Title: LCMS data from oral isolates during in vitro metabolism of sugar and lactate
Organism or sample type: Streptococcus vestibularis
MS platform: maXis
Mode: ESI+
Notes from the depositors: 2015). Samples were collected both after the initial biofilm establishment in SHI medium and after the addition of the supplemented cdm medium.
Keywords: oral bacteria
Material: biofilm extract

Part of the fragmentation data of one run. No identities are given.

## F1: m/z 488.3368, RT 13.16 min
(90.978 43); (150.128 41); (170.088 32); (216.924 27); (217.968 29); (226.956 66); (381.284 31); (381.806 42); (385.369 36); (420.879 26); (421.925 38); (426.224 31); (445.169 38); (467.551 28); (485.852 40); (486.370 31); (486.405 27); (488.332 999)

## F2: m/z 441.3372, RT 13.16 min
(110.103 101); (143.088 88); (150.128 105); (165.024 88); (176.938 65); (184.071 110); (226.947 101); (234.931 93); (265.967 103); (305.884 101); (326.247 78); (369.326 83); (393.321 85); (411.331 64); (422.289 72); (438.405 90); (439.337 85); (441.335 999)

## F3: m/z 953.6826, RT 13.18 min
(107.962 110); (245.183 132); (286.016 110); (323.116 112); (336.922 143); (404.145 112); (482.931 125); (566.409 125); (608.369 123); (650.859 121); (694.542 147); (711.501 141); (757.443 112); (762.820 112); (821.637 112); (881.811 112); (886.812 125); (953.672 999)

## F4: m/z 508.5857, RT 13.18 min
(128.952 84); (129.987 66); (134.999 57); (226.219 57); (226.249 55); (256.262 59); (256.302 105); (259.865 52); (283.118 57); (285.306 65); (305.087 51); (355.029 65); (441.329 192); (442.348 73); (443.332 70); (463.811 66); (506.401 55); (508.582 999)

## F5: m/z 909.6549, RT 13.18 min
(174.937 54); (200.952 53); (220.940 54); (226.951 162); (243.938 67); (465.209 61); (498.919 53); (517.003 57); (562.305 52); (622.827 55); (631.434 52); (752.221 53); (770.841 71); (778.801 52); (844.377 53); (859.858 60); (867.579 55); (909.647 999)

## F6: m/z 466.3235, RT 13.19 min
(135.002 71); (176.948 61); (197.978 57); (216.920 63); (244.980 67); (262.944 76); (270.976 90); (336.104 66); (336.802 69); (343.928 57); (397.222 57); (420.826 83); (453.547 56); (463.198 77); (463.349 67); (463.412 57); (464.304 73); (466.319 999)

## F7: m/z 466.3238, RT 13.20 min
(107.966 602); (134.999 999); (150.138 655); (166.099 623); (184.081 655); (225.044 645); (226.956 548); (242.984 602); (334.319 677); (351.166 655); (375.845 526); (377.289 677); (399.379 580); (401.266 817); (426.334 569); (463.301 817); (463.373 666); (464.238 699)

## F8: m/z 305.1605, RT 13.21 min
(136.109 999); (196.143 960); (203.014 627); (213.127 725); (238.913 921); (271.211 803); (284.318 784); (299.895 862); (303.161 529); (303.229 980)

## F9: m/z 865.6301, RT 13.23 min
(124.080 56); (125.001 102); (146.987 86); (184.072 77); (237.117 56); (243.947 57); (294.933 49); (320.862 64); (388.854 64); (473.898 56); (563.750 65); (567.811 54); (625.313 56); (686.823 51); (689.475 67); (731.838 70); (808.564 61); (865.619 999)

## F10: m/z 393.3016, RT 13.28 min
(125.006 61); (149.025 211); (150.026 89); (150.131 42); (158.967 32); (167.035 69); (172.006 41); (184.073 83); (262.251 30); (264.271 41); (264.932 76); (267.208 52); (306.887 38); (391.137 60); (391.283 35); (391.312 71); (391.350 50); (393.299 999)

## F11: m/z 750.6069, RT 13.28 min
(150.130 40); (164.008 45); (184.075 42); (189.017 88); (207.029 37); (276.120 38); (301.143 163); (302.150 42); (360.323 52); (411.747 39); (413.266 999); (414.271 241); (415.170 36); (591.615 36); (671.157 36); (748.522 75); (748.621 95); (750.601 43)

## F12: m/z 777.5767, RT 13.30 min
(136.109 409); (184.077 881); (200.955 417); (226.951 818); (294.229 543); (308.189 425); (336.930 425); (365.143 440); (430.912 417); (437.327 440); (479.879 449); (506.384 464); (708.956 425); (733.515 480); (773.560 661); (774.604 999); (775.138 440); (775.607 582)

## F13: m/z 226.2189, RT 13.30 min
(90.976 49); (109.101 52); (114.956 57); (116.842 54); (128.145 60); (143.957 57); (148.958 67); (153.959 59); (158.967 46); (166.063 56); (184.206 44); (184.985 69); (196.107 55); (198.124 52); (199.120 67); (209.113 29); (211.118 70); (226.218 999)

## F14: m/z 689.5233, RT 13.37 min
(184.071 74); (200.958 53); (219.057 55); (226.959 57); (243.941 61); (328.223 62); (334.137 58); (345.240 58); (376.308 61); (406.939 59); (467.207 70); (479.378 53); (552.846 65); (608.885 58); (667.429 65); (687.120 57); (687.427 69); (689.518 999)

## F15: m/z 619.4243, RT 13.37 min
(129.994 210); (267.937 245); (289.942 218); (331.957 272); (372.942 210); (391.976 232); (393.970 445); (411.979 226); (413.978 746); (455.983 362); (477.983 458); (507.872 208); (540.007 999); (558.012 309); (604.603 224); (616.190 248); (616.563 245); (619.423 344)

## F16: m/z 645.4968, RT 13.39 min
(156.989 83); (180.155 83); (200.952 93); (226.957 99); (230.094 100); (244.971 96); (266.967 90); (295.127 88); (304.906 80); (359.313 83); (362.929 87); (368.214 82); (437.872 79); (579.115 85); (630.619 85); (643.405 134); (643.486 94); (645.490 999)

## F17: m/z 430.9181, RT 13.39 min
(158.964 351); (175.954 97); (226.952 999); (227.973 93); (261.256 90); (294.931 81); (305.035 77); (362.929 72); (391.003 74); (393.301 49); (412.890 46); (428.314 81); (428.449 75); (429.187 65); (429.240 65); (429.311 102)

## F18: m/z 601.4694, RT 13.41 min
(121.098 59); (150.127 61); (158.967 64); (159.123 51); (175.952 58); (243.894 49); (396.925 50); (398.874 79); (426.314 53); (435.311 57); (511.371 177); (512.372 118); (563.453 103); (564.433 49); (597.599 51); (598.417 52); (599.384 75); (601.464 999)

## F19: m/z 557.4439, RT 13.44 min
(150.981 95); (158.960 88); (200.948 70); (217.939 60); (226.948 80); (270.999 71); (352.901 135); (383.325 62); (418.975 62); (420.891 82); (442.884 60); (446.813 72); (457.873 79); (490.871 68); (554.588 76); (554.883 68); (555.333 78); (557.440 999)

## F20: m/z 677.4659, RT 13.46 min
(110.101 102); (171.102 101); (184.073 360); (200.954 248); (211.096 114); (217.104 164); (327.193 97); (361.202 105); (421.222 97); (467.374 123); (472.903 102); (483.377 131); (484.375 101); (491.312 99); (505.348 149); (540.901 102); (675.456 133); (677.456 999)

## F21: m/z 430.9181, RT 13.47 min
(101.973 123); (158.968 125); (159.867 70); (196.977 139); (210.988 89); (223.911 73); (225.083 120); (226.952 999); (229.165 54); (259.137 93); (275.238 127); (294.936 116); (362.924 89); (375.263 86); (429.249 68); (429.318 291)

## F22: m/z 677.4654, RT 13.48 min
(134.999 62); (155.104 55); (171.102 51); (184.074 122); (189.114 59); (195.101 85); (200.954 57); (211.094 60); (227.126 55); (282.275 50); (421.224 84); (467.368 100); (483.359 54); (489.351 94); (505.346 71); (506.354 74); (675.538 81); (677.459 999)

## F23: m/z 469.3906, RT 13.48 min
(131.079 64); (156.981 51); (165.925 65); (200.950 59); (245.947 47); (250.257 58); (265.959 63); (270.972 46); (271.949 56); (286.996 50); (314.997 47); (369.349 55); (425.349 49); (451.385 57); (452.806 49); (466.537 51); (467.337 67); (469.385 999)

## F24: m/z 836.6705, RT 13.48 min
(146.981 248); (173.081 239); (184.074 194); (226.951 155); (233.078 145); (240.901 130); (652.601 570); (653.610 157); (680.501 149); (699.426 171); (750.507 147); (776.545 180); (776.591 256); (777.596 151); (832.573 157); (834.602 178); (834.654 275); (836.660 999)

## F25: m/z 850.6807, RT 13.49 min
(150.934 123); (158.962 138); (184.072 121); (200.952 119); (226.962 136); (264.270 123); (282.290 136); (286.956 125); (378.903 132); (556.873 150); (649.845 136); (666.633 127); (686.632 134); (782.547 142); (786.834 142); (806.647 121); (811.617 136); (850.672 999)

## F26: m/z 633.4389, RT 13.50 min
(123.031 139); (136.063 146); (150.127 279); (151.131 347); (158.965 210); (218.156 144); (226.954 243); (229.017 146); (261.903 168); (294.943 125); (359.223 151); (362.923 361); (422.964 137); (430.913 142); (461.321 137); (463.335 137); (522.748 135); (633.430 999)

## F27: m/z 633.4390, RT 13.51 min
(150.132 219); (158.967 215); (195.096 149); (196.107 116); (200.952 105); (210.038 110); (226.951 114); (290.255 93); (327.232 114); (342.144 93); (347.217 118); (362.926 126); (430.916 105); (439.334 95); (592.483 93); (630.533 93); (631.429 184); (633.438 999)

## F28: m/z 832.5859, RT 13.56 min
(146.979 277); (165.128 164); (173.075 336); (184.073 221); (205.195 162); (226.949 442); (264.264 339); (272.192 164); (409.166 190); (649.515 177); (650.509 298); (652.580 298); (748.521 200); (774.537 226); (776.605 190); (788.471 177); (830.630 311); (832.577 999)

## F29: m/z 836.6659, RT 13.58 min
(146.978 95); (173.079 189); (184.073 156); (216.932 43); (226.949 65); (311.931 38); (557.553 37); (566.889 58); (628.532 37); (650.589 44); (652.601 106); (767.547 41); (773.490 40); (776.580 50); (833.580 39); (833.639 58); (834.629 54); (836.656 999)

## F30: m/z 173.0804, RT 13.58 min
(106.904 87); (126.969 148); (130.062 164); (135.115 152); (147.093 138); (149.980 103); (160.104 89); (173.078 999)

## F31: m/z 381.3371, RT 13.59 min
(107.965 116); (158.963 188); (175.966 142); (226.953 90); (379.209 107); (379.256 90); (381.333 999)

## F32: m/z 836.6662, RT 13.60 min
(146.984 125); (173.080 117); (174.091 54); (184.073 77); (226.952 155); (236.936 64); (369.365 55); (503.910 60); (650.502 46); (653.612 53); (674.615 65); (769.839 50); (832.582 93); (833.588 160); (834.521 63); (834.583 69); (834.650 86); (836.656 999)

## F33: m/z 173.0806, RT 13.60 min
(135.090 48); (135.108 66); (145.075 49); (158.093 70); (160.114 127); (160.963 90); (173.079 999)

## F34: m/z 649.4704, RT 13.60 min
(144.113 101); (195.099 89); (226.954 125); (265.266 106); (266.275 86); (294.933 86); (336.940 89); (345.206 85); (360.223 89); (363.172 111); (442.859 82); (467.374 188); (478.348 88); (489.359 164); (646.480 126); (647.336 96); (647.444 393); (649.465 999)

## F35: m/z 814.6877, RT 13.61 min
(135.102 104); (146.981 58); (150.128 999); (151.130 101); (184.074 613); (185.077 89); (252.268 144); (264.267 263); (265.270 65); (282.274 93); (634.619 58); (635.612 64); (749.524 91); (796.665 142); (797.659 101); (811.596 65); (812.608 63); (814.688 107)

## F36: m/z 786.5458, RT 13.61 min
(184.074 999); (185.080 161); (209.082 59); (226.950 63); (270.978 66); (303.903 69); (362.918 61); (401.170 61); (430.904 69); (434.265 70); (584.901 58); (617.816 61); (634.902 73); (650.866 91); (755.544 61); (782.557 61); (784.527 68); (784.587 73)

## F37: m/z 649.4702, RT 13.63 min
(107.965 311); (150.126 306); (171.099 283); (226.950 320); (228.957 287); (264.270 254); (267.280 297); (294.939 316); (345.229 259); (362.920 292); (379.826 302); (423.320 254); (489.346 254); (519.831 325); (584.911 306); (610.826 259); (645.438 353); (647.439 999)

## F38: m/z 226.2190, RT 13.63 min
(96.938 121); (99.973 64); (100.112 77); (111.080 121); (116.972 130); (140.991 105); (142.120 80); (143.958 95); (158.965 114); (161.965 75); (167.175 70); (185.112 95); (193.086 112); (197.103 96); (210.136 84); (224.161 89); (224.201 193); (226.217 999)

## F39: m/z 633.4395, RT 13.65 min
(95.088 99); (109.119 55); (111.116 67); (115.037 78); (127.113 65); (158.964 145); (184.890 104); (226.953 153); (270.979 72); (346.231 59); (362.942 76); (377.188 80); (424.943 82); (430.917 59); (475.348 62); (585.441 59); (631.448 87); (633.436 999)

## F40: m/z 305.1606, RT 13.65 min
(158.962 45); (236.994 48); (238.910 45); (275.027 53); (303.145 173); (303.185 47); (303.223 36); (305.159 999)

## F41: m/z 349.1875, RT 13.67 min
(207.135 85); (214.970 100); (227.094 47); (265.964 154); (282.961 104); (307.267 83); (311.225 96); (346.176 36); (347.171 67); (347.213 60); (349.185 999)

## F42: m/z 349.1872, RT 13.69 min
(174.132 84); (212.079 77); (216.923 70); (226.216 109); (286.036 45); (305.209 91); (307.156 78); (315.188 73); (347.159 59); (347.332 75); (349.183 999)

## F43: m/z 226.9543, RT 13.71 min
(112.119 417); (117.954 338); (126.963 197); (138.118 425); (139.095 558); (142.156 464); (158.962 999); (182.966 401); (184.206 378); (184.994 590); (185.108 543); (189.119 558); (197.109 456); (204.014 433); (208.173 448); (212.123 362); (225.137 346); (225.199 267)

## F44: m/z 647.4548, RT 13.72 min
(95.087 92); (135.003 138); (137.128 85); (226.951 137); (264.269 93); (282.198 74); (360.325 76); (392.221 76); (443.873 77); (467.369 74); (475.338 97); (476.350 99); (477.338 76); (489.357 86); (644.577 74); (645.416 85); (645.448 77); (647.450 999)

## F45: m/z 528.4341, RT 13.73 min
(129.990 142); (158.962 113); (170.964 131); (226.957 183); (256.271 113); (270.979 122); (393.049 122); (462.877 198); (463.355 128); (464.355 169); (480.537 163); (481.522 215); (486.981 160); (495.423 139); (525.600 206); (526.420 122); (526.608 116); (528.435 999)

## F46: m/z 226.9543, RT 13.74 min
(113.118 532); (130.960 773); (142.988 838); (143.959 676); (145.952 741); (147.949 999); (167.070 629); (167.145 805); (169.072 693); (183.092 629); (184.103 822); (184.209 886); (196.090 805); (210.110 983); (211.133 596); (225.131 693)

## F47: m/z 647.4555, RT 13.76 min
(95.084 28); (109.101 32); (141.090 33); (173.081 30); (181.082 29); (195.101 62); (369.229 29); (391.211 126); (392.213 35); (453.355 62); (454.363 51); (467.375 46); (475.336 44); (476.335 36); (489.353 91); (644.477 40); (645.437 25); (647.448 999)

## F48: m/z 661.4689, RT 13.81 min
(109.110 160); (135.003 219); (158.965 132); (195.104 228); (217.114 129); (226.953 181); (231.176 132); (239.236 167); (262.254 155); (307.229 132); (325.227 127); (343.239 153); (357.201 247); (383.243 132); (604.268 172); (659.420 148); (659.564 129); (661.461 999)

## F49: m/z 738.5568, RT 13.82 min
(119.092 508); (150.136 450); (184.071 807); (185.069 657); (218.916 533); (259.118 491); (259.285 574); (329.013 474); (352.854 500); (463.297 500); (537.821 458); (714.031 516); (734.986 574); (735.521 932); (735.572 716); (736.472 824); (736.574 999); (737.020 574)

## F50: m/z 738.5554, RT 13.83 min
(120.965 34); (135.001 70); (176.996 31); (226.944 39); (270.196 35); (367.263 31); (382.873 31); (468.318 37); (484.345 31); (600.522 38); (601.854 32); (601.903 33); (605.928 39); (702.875 36); (735.540 51); (735.553 46); (735.572 69); (738.547 999)

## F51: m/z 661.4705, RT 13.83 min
(109.100 169); (135.005 90); (158.966 84); (196.101 88); (211.217 129); (216.932 90); (331.233 93); (359.217 156); (405.222 177); (412.288 90); (431.933 85); (489.353 198); (490.355 151); (493.396 87); (591.490 112); (594.446 87); (659.535 85); (661.461 999)

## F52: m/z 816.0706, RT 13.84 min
(150.126 236); (184.074 463); (185.077 335); (200.949 173); (270.986 216); (338.111 165); (341.011 156); (376.884 207); (542.956 159); (680.859 165); (748.518 315); (748.634 179); (796.668 278); (797.658 156); (812.608 233); (813.664 244); (813.685 505); (816.061 999)

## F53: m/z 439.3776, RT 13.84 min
(134.999 78); (159.121 67); (198.219 58); (198.971 69); (226.955 75); (242.052 57); (242.892 34); (282.235 54); (325.187 50); (334.334 80); (371.157 30); (395.435 66); (435.863 43); (436.325 30); (437.226 62); (437.373 50); (439.374 999)

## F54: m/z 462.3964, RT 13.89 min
(135.004 68); (158.967 99); (175.953 70); (200.949 59); (226.949 84); (270.983 72); (277.027 80); (307.023 89); (311.106 54); (352.148 64); (377.027 119); (391.905 57); (418.995 73); (420.353 87); (447.650 86); (459.330 62); (460.421 92); (462.391 999)

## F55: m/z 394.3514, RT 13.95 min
(132.083 63); (133.087 72); (134.095 179); (135.004 91); (136.109 68); (158.962 187); (160.991 67); (184.076 73); (192.062 72); (197.978 65); (226.961 192); (253.276 75); (302.946 63); (309.984 62); (322.252 84); (326.941 66); (363.145 78); (394.346 999)

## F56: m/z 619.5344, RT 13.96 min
(135.004 205); (210.924 196); (271.930 180); (289.967 230); (331.955 377); (338.949 190); (350.969 202); (355.968 190); (393.970 355); (395.968 252); (413.973 184); (455.986 345); (475.991 261); (477.990 663); (540.007 999); (558.017 352); (617.456 268); (617.503 237)

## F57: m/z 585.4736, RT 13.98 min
(184.882 100); (216.923 78); (226.953 85); (239.239 93); (243.941 93); (302.209 88); (311.924 163); (315.180 80); (352.899 85); (359.876 77); (405.278 82); (413.999 97); (447.892 102); (448.922 87); (450.835 102); (582.660 92); (583.396 78); (585.469 999)

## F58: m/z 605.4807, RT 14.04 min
(97.104 64); (127.110 153); (129.988 81); (134.999 65); (183.177 54); (207.215 57); (209.119 70); (301.213 63); (315.343 56); (383.342 69); (402.970 57); (429.327 54); (439.383 56); (462.368 56); (469.938 92); (541.751 63); (603.413 70); (605.476 999)

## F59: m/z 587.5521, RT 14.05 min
(111.118 86); (136.007 102); (150.128 104); (162.056 91); (182.960 99); (221.118 129); (244.980 97); (265.960 96); (311.197 92); (316.234 87); (316.985 96); (512.276 101); (519.840 92); (553.384 94); (585.398 101); (585.466 196); (586.043 92); (587.547 999)

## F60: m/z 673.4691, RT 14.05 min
(132.986 295); (164.138 309); (164.158 347); (192.920 314); (200.952 366); (209.116 319); (214.165 300); (224.978 300); (235.117 323); (401.932 285); (404.905 309); (452.899 328); (475.338 361); (481.391 314); (489.357 366); (605.471 999); (606.470 623); (607.479 385)

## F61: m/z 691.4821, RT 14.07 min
(135.003 47); (195.098 57); (200.955 49); (203.126 64); (225.110 124); (226.955 75); (435.233 125); (436.235 45); (467.388 49); (468.382 52); (489.358 63); (497.382 56); (498.408 44); (519.363 129); (520.372 43); (688.490 61); (689.492 64); (691.476 999)

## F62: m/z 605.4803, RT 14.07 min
(107.967 112); (109.103 186); (127.113 136); (135.004 103); (174.090 105); (183.175 177); (191.059 116); (200.955 140); (264.946 127); (301.905 111); (404.926 103); (448.986 116); (530.389 109); (570.708 101); (602.530 162); (603.402 122); (603.460 133); (605.471 999)

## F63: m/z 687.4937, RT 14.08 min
(99.081 586); (136.010 568); (150.124 522); (183.173 550); (225.107 770); (226.962 623); (385.862 559); (401.223 596); (435.236 697); (613.072 623); (617.502 926); (617.536 605); (618.511 733); (619.529 999); (644.049 669); (685.435 596); (685.493 742); (685.542 669)

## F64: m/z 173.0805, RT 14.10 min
(131.054 98); (148.986 116); (150.978 98); (158.098 74); (158.974 119); (160.121 88); (171.105 163); (173.079 999)

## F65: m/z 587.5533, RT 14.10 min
(150.133 83); (181.161 65); (193.120 76); (226.953 62); (228.891 82); (251.124 65); (260.944 69); (270.229 79); (277.080 73); (287.239 72); (303.193 71); (326.941 75); (353.068 72); (380.944 77); (412.862 65); (518.988 71); (585.479 108); (587.547 999)

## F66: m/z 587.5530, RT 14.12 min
(133.108 92); (150.128 95); (189.051 85); (227.106 74); (302.216 85); (309.129 73); (310.327 80); (312.973 79); (318.241 73); (340.200 83); (350.988 86); (366.113 104); (380.959 74); (462.920 73); (552.294 86); (558.000 87); (585.476 215); (587.549 999)

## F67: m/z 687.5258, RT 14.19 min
(200.952 276); (226.952 267); (249.260 250); (265.967 258); (282.068 233); (322.712 228); (343.069 233); (363.164 263); (381.321 228); (414.862 267); (530.604 245); (549.865 228); (559.162 237); (574.986 228); (619.524 999); (620.414 233); (685.523 469); (687.520 241)

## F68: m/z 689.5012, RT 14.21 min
(109.101 112); (112.119 111); (135.004 170); (136.010 101); (197.114 129); (226.944 94); (284.926 99); (372.903 97); (407.204 114); (433.255 140); (486.919 91); (489.356 127); (495.402 107); (554.400 92); (606.457 111); (619.527 187); (686.522 102); (689.499 999)

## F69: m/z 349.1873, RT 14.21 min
(158.965 67); (164.143 68); (255.100 95); (281.033 97); (283.015 51); (308.171 55); (319.175 101); (325.004 60); (325.955 67); (347.167 173); (347.206 98); (347.232 100); (349.185 999)

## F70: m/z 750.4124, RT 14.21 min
(135.001 204); (150.128 245); (158.967 286); (176.988 132); (270.979 169); (336.933 146); (463.257 132); (474.946 146); (542.933 122); (611.518 148); (681.430 134); (693.360 154); (694.337 189); (709.377 999); (710.381 756); (711.385 849); (712.373 200); (750.403 159)

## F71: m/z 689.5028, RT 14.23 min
(109.101 53); (165.095 40); (195.101 62); (213.173 44); (223.132 76); (362.921 39); (367.203 45); (430.911 38); (433.249 102); (467.371 56); (468.375 84); (489.351 54); (495.411 47); (517.385 151); (518.388 66); (619.526 85); (620.533 45); (689.496 999)

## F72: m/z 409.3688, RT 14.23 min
(135.003 110); (163.147 59); (174.203 71); (202.994 74); (264.279 86); (270.977 148); (275.112 39); (323.034 78); (339.206 66); (340.001 53); (342.071 36); (368.982 69); (379.225 62); (407.204 48); (407.260 36); (409.363 999)

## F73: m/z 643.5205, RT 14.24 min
(135.006 148); (155.147 153); (197.979 130); (200.955 143); (216.932 127); (265.973 127); (284.990 134); (297.210 136); (314.997 139); (323.198 130); (325.172 220); (325.219 183); (343.227 208); (359.217 597); (527.418 143); (640.805 146); (641.402 136); (643.512 999)

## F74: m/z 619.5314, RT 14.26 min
(135.003 260); (236.992 280); (269.936 413); (289.945 263); (290.931 376); (310.994 286); (311.995 230); (329.962 273); (331.953 260); (371.958 236); (393.970 286); (413.982 323); (477.990 526); (540.000 999); (541.010 356); (558.018 853); (616.587 326); (619.526 679)
